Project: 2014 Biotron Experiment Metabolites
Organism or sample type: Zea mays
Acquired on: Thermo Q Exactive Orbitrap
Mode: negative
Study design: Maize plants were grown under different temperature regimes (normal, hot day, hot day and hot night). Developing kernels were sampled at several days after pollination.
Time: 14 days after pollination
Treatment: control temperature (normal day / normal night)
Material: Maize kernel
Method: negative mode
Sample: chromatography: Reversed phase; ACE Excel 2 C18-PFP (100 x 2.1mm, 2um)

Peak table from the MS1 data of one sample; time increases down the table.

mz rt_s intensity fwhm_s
576.0570 498 1.6e5 6
430.0511 498 1.2e5 5
75.0080 498 1.2e5 2
149.0116 498 8.6e4 4
112.9822 498 8.1e4 3
498.0389 498 6.3e4 5
776.2988 498 5.4e4 3
977.2271 498 5.0e4 4
572.1139 498 1.3e5 6
937.3115 498 7.0e4 4
568.0754 498 6.6e4 5
531.1466 498 6.4e4 4
431.1188 498 5.6e4 5
220.0615 498 5.3e4 4
566.1288 499 1.6e5 5
718.1190 499 9.0e4 7
353.0513 499 8.5e4 5
598.1119 499 5.0e4 5
253.0716 499 4.4e4 4
787.2663 500 6.5e4 2
186.1135 501 1.8e5 6
123.0087 501 4.6e4 80
75.0081 501 1.4e5 12
528.1723 502 2.2e5 4
596.1604 502 5.1e4 5
482.1669 502 4.4e4 4
264.9343 503 4.4e4 12
199.0616 503 4.3e4 5
335.1433 503 5.4e4 5
332.1246 504 8.3e4 5
120.9963 505 4.2e4 5
240.9290 505 4.5e4 11
337.0926 505 9.8e4 5
247.1187 506 5.4e4 5
179.0348 506 8.8e4 5
320.8856 506 6.2e4 14
171.0661 508 1.1e5 6
322.9140 508 4.9e4 11
140.9861 508 4.7e4 33
288.9366 508 4.4e4 16
383.0611 508 1.8e5 6
452.9222 509 7.2e4 11
260.8730 509 4.5e4 101
96.9597 509 1.9e5 6
112.9988 509 4.3e5 161
160.9759 511 1.1e5 75
213.0741 511 8.3e4 4
113.0179 511 4.3e4 3
302.1138 512 3.8e5 5
483.9821 512 4.2e4 7
145.0869 512 2.4e5 5
370.1018 512 9.9e4 4
523.2175 512 4.6e4 3
335.0766 512 4.6e4 4
112.9534 512 4.4e4 21
348.0079 512 3.8e5 5
320.0085 512 3.1e5 5
341.9907 512 1.9e5 5
394.0119 512 1.7e5 6
289.9759 512 1.1e5 5
357.9627 512 1.0e5 5
377.9973 512 4.6e4 5
471.0774 513 2.1e5 3
274.0032 513 2.0e5 5
403.0901 513 1.4e5 3
409.9778 513 1.2e5 6
144.0454 513 1.1e5 4
248.0091 513 1.1e5 5
462.0006 513 5.7e4 5
477.9644 513 5.1e4 6
425.0734 513 5.0e4 3
425.9510 513 4.5e4 5
315.9962 513 1.2e5 5
539.0671 513 6.4e4 4
269.9916 513 5.2e4 5
371.0980 513 4.1e5 4
387.9953 513 1.3e5 5
719.1929 513 1.2e5 7
194.9884 513 1.2e5 63
93.0075 513 1.1e5 397
439.0856 513 9.5e4 5
353.0514 513 8.3e4 4
212.0325 513 5.1e4 4
403.1245 514 1.9e5 4
415.9945 514 1.0e5 5
310.0090 514 9.6e4 5
209.0819 514 9.3e4 5
75.0081 514 1.3e5 3
91.0126 514 5.4e4 93
520.1463 514 6.8e4 4
142.9749 514 4.6e4 158
450.1014 515 2.7e5 9
435.0901 515 1.5e5 6
619.0929 515 9.1e4 9
372.0841 515 8.5e4 4
216.0659 515 5.5e4 4
534.1385 515 4.9e4 3
397.1142 516 3.0e5 5
276.0877 516 6.4e4 9
465.1001 516 6.2e4 5
